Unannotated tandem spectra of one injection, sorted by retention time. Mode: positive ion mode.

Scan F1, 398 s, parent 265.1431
[135.0442, 79]
[145.1012, 68]
[159.1168, 76]
[163.0753, 80]
[177.0911, 103]
[187.1117, 75]
[191.0704, 68]
[191.1066, 106]
[205.0860, 202]
[205.1225, 153]
[219.1019, 76]
[219.1380, 123]
[223.1328, 74]
[233.0813, 86]
[233.1172, 188]
[247.1329, 162]
[251.1280, 90]
[265.1418, 1000]

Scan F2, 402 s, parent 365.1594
[227.1066, 185]
[231.1016, 147]
[241.1221, 174]
[245.1173, 225]
[259.1328, 250]
[273.1117, 213]
[273.1481, 177]
[287.1275, 375]
[287.1639, 147]
[301.1433, 199]
[305.1372, 263]
[315.1226, 166]
[319.1539, 257]
[329.1389, 148]
[333.1313, 253]
[347.1488, 357]
[347.1850, 226]
[365.1580, 1000]

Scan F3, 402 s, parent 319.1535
[171.1168, 119]
[199.1116, 189]
[213.1273, 243]
[215.1258, 331]
[227.1427, 128]
[231.1373, 102]
[231.9949, 172]
[241.1222, 466]
[245.1172, 112]
[250.0056, 115]
[255.0109, 101]
[255.1378, 509]
[259.0963, 253]
[259.1327, 359]
[273.1480, 284]
[283.1325, 219]
[301.1432, 924]
[319.1527, 1000]

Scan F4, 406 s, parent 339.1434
[173.0959, 99]
[191.1066, 84]
[201.0910, 112]
[205.1217, 82]
[219.1016, 152]
[229.0859, 81]
[233.1179, 153]
[247.0965, 151]
[261.1122, 202]
[275.1280, 97]
[279.1223, 178]
[289.1069, 109]
[293.1379, 135]
[307.1161, 184]
[307.1527, 83]
[321.1327, 137]
[321.1684, 147]
[339.1413, 1000]

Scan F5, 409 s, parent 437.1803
[220.8880, 302]
[285.1121, 185]
[299.1280, 172]
[313.1423, 207]
[317.1378, 177]
[327.1223, 242]
[331.1534, 167]
[341.1386, 222]
[345.1328, 255]
[359.1489, 372]
[363.1437, 166]
[373.1651, 219]
[387.1433, 305]
[401.1589, 179]
[405.1544, 249]
[419.1691, 303]
[419.2055, 183]
[437.1785, 1000]

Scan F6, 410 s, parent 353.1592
[187.1116, 273]
[201.0913, 239]
[215.1066, 292]
[229.1224, 245]
[233.1175, 304]
[243.1015, 230]
[247.1331, 236]
[261.1122, 299]
[275.1277, 433]
[279.1214, 209]
[289.1432, 271]
[293.1010, 228]
[293.1374, 335]
[303.1225, 306]
[307.1529, 281]
[321.1322, 385]
[335.1482, 406]
[353.1566, 1000]

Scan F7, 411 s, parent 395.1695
[220.0513, 274]
[243.1015, 271]
[257.1174, 305]
[271.1328, 289]
[285.1121, 263]
[289.1426, 248]
[303.1220, 273]
[317.1378, 490]
[331.1535, 238]
[335.1484, 347]
[345.1337, 386]
[349.1639, 292]
[360.1520, 315]
[363.1429, 451]
[377.1593, 522]
[377.1953, 246]
[378.1624, 246]
[395.1680, 1000]

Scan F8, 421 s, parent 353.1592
[173.0962, 213]
[201.0910, 219]
[215.1067, 235]
[229.1225, 220]
[233.1171, 344]
[243.1014, 208]
[247.0965, 226]
[247.1329, 251]
[257.1172, 200]
[261.1125, 295]
[275.1277, 396]
[289.1428, 233]
[293.1375, 306]
[303.1224, 264]
[307.1535, 300]
[321.1320, 324]
[335.1479, 391]
[353.1564, 1000]

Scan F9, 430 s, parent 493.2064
[119.0859, 160]
[123.0809, 168]
[301.7045, 173]
[323.1277, 183]
[341.1380, 162]
[355.1541, 165]
[383.1478, 241]
[383.1852, 170]
[387.1426, 156]
[397.1654, 201]
[401.1589, 234]
[415.1744, 268]
[429.1910, 252]
[433.1494, 169]
[443.1697, 175]
[461.1805, 176]
[475.1949, 196]
[493.2047, 1000]

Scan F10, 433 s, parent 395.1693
[229.1222, 204]
[243.1374, 191]
[257.1174, 234]
[271.1325, 169]
[275.1280, 177]
[285.1122, 226]
[289.1435, 199]
[299.1280, 186]
[303.1218, 221]
[317.1383, 386]
[331.1539, 168]
[335.1476, 317]
[345.1340, 242]
[349.1623, 198]
[363.1429, 388]
[377.1585, 387]
[377.1946, 201]
[395.1681, 1000]

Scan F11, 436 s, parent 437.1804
[253.1230, 120]
[281.1174, 110]
[285.1122, 118]
[299.1278, 159]
[327.1229, 170]
[331.1539, 118]
[341.1389, 106]
[341.1749, 112]
[345.1330, 128]
[359.1484, 222]
[373.1649, 119]
[377.1567, 154]
[387.1433, 115]
[391.1750, 140]
[405.1540, 175]
[419.1693, 198]
[419.2059, 119]
[437.1788, 1000]

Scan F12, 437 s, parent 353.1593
[109.1015, 285]
[187.1117, 170]
[201.0909, 180]
[215.1066, 223]
[229.1224, 156]
[233.1172, 208]
[247.1331, 215]
[261.1117, 214]
[275.1280, 260]
[279.1219, 163]
[293.1371, 270]
[293.1739, 281]
[303.1220, 171]
[303.1585, 180]
[321.1323, 277]
[321.1689, 177]
[335.1472, 195]
[353.1569, 1000]

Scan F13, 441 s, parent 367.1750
[215.1068, 296]
[216.1537, 556]
[216.1670, 286]
[229.1224, 337]
[243.1387, 292]
[247.1329, 277]
[257.1170, 351]
[271.1329, 315]
[275.1277, 434]
[289.1067, 271]
[289.1431, 515]
[303.1589, 309]
[307.1531, 384]
[317.1378, 381]
[321.1682, 313]
[335.1479, 418]
[349.1639, 522]
[367.1730, 1000]

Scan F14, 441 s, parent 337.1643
[189.0910, 198]
[203.1064, 170]
[217.1222, 218]
[231.1017, 213]
[231.1376, 196]
[235.1326, 258]
[245.1172, 179]
[245.1535, 168]
[259.0968, 169]
[259.1328, 279]
[273.1484, 193]
[277.1071, 183]
[277.1432, 220]
[287.1274, 184]
[291.1590, 231]
[305.1370, 287]
[319.1537, 366]
[337.1606, 1000]

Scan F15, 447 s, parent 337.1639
[215.7493, 79]
[217.0860, 102]
[217.1224, 116]
[231.1011, 88]
[231.1380, 122]
[235.1329, 178]
[245.1172, 124]
[245.1538, 79]
[259.0965, 81]
[259.1328, 156]
[273.1478, 101]
[277.1071, 91]
[277.1431, 145]
[287.1278, 91]
[291.1582, 110]
[305.1374, 135]
[319.1537, 183]
[337.1625, 1000]

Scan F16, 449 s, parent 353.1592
[163.1115, 163]
[187.1114, 193]
[191.1069, 160]
[201.0912, 210]
[215.1068, 255]
[220.9341, 208]
[233.1172, 302]
[247.1327, 245]
[257.1168, 199]
[261.1124, 345]
[275.1276, 301]
[293.1374, 299]
[303.1224, 224]
[307.1513, 180]
[321.1320, 298]
[335.1479, 248]
[335.1847, 206]
[353.1563, 1000]

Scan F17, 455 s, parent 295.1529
[133.1013, 134]
[161.0960, 126]
[175.0754, 115]
[175.1119, 177]
[189.0912, 153]
[189.1274, 113]
[203.1067, 180]
[217.1222, 200]
[221.1175, 168]
[235.0966, 188]
[235.1330, 277]
[245.1172, 156]
[249.1490, 160]
[263.0920, 125]
[263.1275, 255]
[277.1432, 233]
[277.1797, 112]
[295.1525, 1000]

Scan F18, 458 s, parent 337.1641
[171.1167, 134]
[189.0907, 130]
[199.1117, 163]
[203.1064, 143]
[217.0859, 144]
[217.1224, 197]
[231.1016, 128]
[231.1378, 207]
[245.1171, 187]
[259.1329, 315]
[273.1487, 176]
[277.1074, 140]
[277.1435, 246]
[287.1271, 147]
[291.1583, 195]
[305.1378, 258]
[319.1533, 316]
[337.1623, 1000]

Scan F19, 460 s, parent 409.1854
[215.1068, 219]
[220.9346, 340]
[229.1226, 229]
[243.1015, 191]
[253.1222, 205]
[261.1124, 201]
[271.1327, 268]
[285.1482, 190]
[299.1284, 243]
[303.1227, 207]
[317.1383, 294]
[331.1533, 409]
[349.1630, 233]
[359.1484, 344]
[363.1802, 223]
[377.1582, 357]
[391.1732, 243]
[409.1831, 1000]

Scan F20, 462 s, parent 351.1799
[217.1223, 191]
[231.1014, 202]
[231.1382, 191]
[245.1172, 177]
[245.1538, 218]
[255.1379, 170]
[259.0965, 178]
[259.1331, 179]
[273.1124, 179]
[273.1485, 327]
[287.1643, 168]
[291.1216, 173]
[291.1590, 286]
[301.1432, 202]
[305.1743, 205]
[319.1536, 326]
[333.1689, 387]
[351.1784, 1000]

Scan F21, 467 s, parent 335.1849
[167.0702, 190]
[215.1067, 229]
[229.1227, 238]
[243.1010, 185]
[243.1374, 245]
[247.1329, 178]
[257.1178, 255]
[257.1540, 222]
[271.1689, 183]
[275.1274, 333]
[275.1641, 226]
[289.1430, 222]
[289.1803, 195]
[303.1218, 268]
[303.1592, 192]
[317.1380, 301]
[317.1742, 367]
[335.1836, 1000]

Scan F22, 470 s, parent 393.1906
[220.9323, 127]
[227.1068, 84]
[241.1224, 91]
[255.1383, 86]
[273.1481, 103]
[283.1316, 96]
[287.1272, 109]
[287.1646, 80]
[301.1432, 126]
[315.1592, 146]
[319.1541, 80]
[333.1331, 83]
[333.1692, 118]
[343.1543, 96]
[361.1277, 83]
[361.1650, 168]
[375.1794, 180]
[393.1888, 1000]

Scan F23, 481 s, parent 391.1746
[149.0231, 138]
[211.1124, 111]
[243.1383, 99]
[253.1226, 90]
[257.1176, 91]
[267.1379, 103]
[271.1332, 155]
[285.1490, 164]
[299.1272, 134]
[313.1436, 166]
[327.1594, 98]
[331.1541, 195]
[345.1677, 132]
[355.1539, 102]
[359.1484, 237]
[373.1648, 127]
[373.2015, 156]
[391.1735, 1000]

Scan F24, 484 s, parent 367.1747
[215.1067, 118]
[220.0186, 180]
[229.1225, 118]
[243.1021, 107]
[247.1335, 121]
[257.1171, 138]
[261.1127, 123]
[261.1494, 122]
[275.1276, 156]
[289.1435, 203]
[303.1232, 160]
[307.1533, 157]
[317.1385, 164]
[317.1742, 101]
[331.1537, 99]
[335.1488, 184]
[349.1633, 167]
[367.1736, 1000]

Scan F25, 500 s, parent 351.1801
[203.1065, 112]
[213.1268, 112]
[217.1222, 109]
[220.9332, 134]
[231.1381, 141]
[245.1178, 112]
[245.1538, 141]
[259.1328, 191]
[273.1485, 236]
[277.1429, 110]
[291.1215, 115]
[291.1577, 187]
[301.1432, 136]
[305.1741, 112]
[319.1546, 228]
[333.1695, 249]
[333.2051, 110]
[351.1783, 1000]

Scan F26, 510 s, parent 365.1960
[121.1016, 106]
[185.0963, 103]
[227.1066, 125]
[245.1165, 132]
[259.1334, 135]
[273.1123, 116]
[273.1480, 124]
[287.1273, 132]
[287.1644, 171]
[305.1373, 137]
[305.1744, 132]
[315.1594, 146]
[319.1537, 101]
[329.1747, 96]
[333.1335, 100]
[333.1690, 213]
[347.1846, 196]
[365.1941, 1000]

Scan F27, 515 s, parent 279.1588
[95.0497, 55]
[95.0860, 46]
[107.0495, 59]
[109.1015, 49]
[111.0443, 57]
[121.0650, 70]
[135.0442, 67]
[137.0598, 47]
[159.1169, 77]
[173.1327, 47]
[201.1274, 190]
[205.1224, 149]
[215.9823, 88]
[219.1380, 141]
[229.1222, 61]
[237.1486, 94]
[247.1329, 1000]
[279.1577, 866]

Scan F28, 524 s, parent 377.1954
[107.0858, 135]
[253.1223, 118]
[257.1166, 120]
[257.1534, 131]
[267.1377, 143]
[271.1696, 157]
[285.1486, 200]
[299.1276, 134]
[299.1641, 246]
[303.1584, 135]
[313.1434, 152]
[317.1376, 127]
[317.1740, 242]
[327.1580, 279]
[331.1902, 227]
[345.1686, 312]
[359.1844, 325]
[377.1944, 1000]

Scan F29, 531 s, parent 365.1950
[109.0651, 35]
[119.0857, 31]
[159.1167, 35]
[213.1273, 32]
[231.1384, 34]
[245.1535, 35]
[255.1375, 45]
[259.1330, 39]
[273.1481, 49]
[287.1640, 66]
[305.1378, 49]
[305.1743, 48]
[315.1593, 54]
[319.1907, 36]
[333.1697, 67]
[347.1840, 68]
[347.2215, 32]
[365.1937, 1000]

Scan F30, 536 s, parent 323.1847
[95.0860, 137]
[109.0651, 90]
[113.0965, 85]
[147.1165, 85]
[161.0961, 90]
[175.1117, 106]
[203.1065, 93]
[220.9334, 122]
[231.1011, 81]
[231.1383, 117]
[245.1533, 102]
[249.1480, 85]
[263.1637, 190]
[273.1478, 94]
[291.1587, 188]
[291.1966, 82]
[305.1748, 89]
[323.1836, 1000]

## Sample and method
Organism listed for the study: Synechococcus and Environmental
Mass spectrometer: Q-Exactive HF
Preparation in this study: DOM extracted on PPL solid phase; LC-MS/MS on Q-Exactive HF in positive mode, data-dependent MS2.
Method: Q-Exactive HF, positive mode, MS2
Title: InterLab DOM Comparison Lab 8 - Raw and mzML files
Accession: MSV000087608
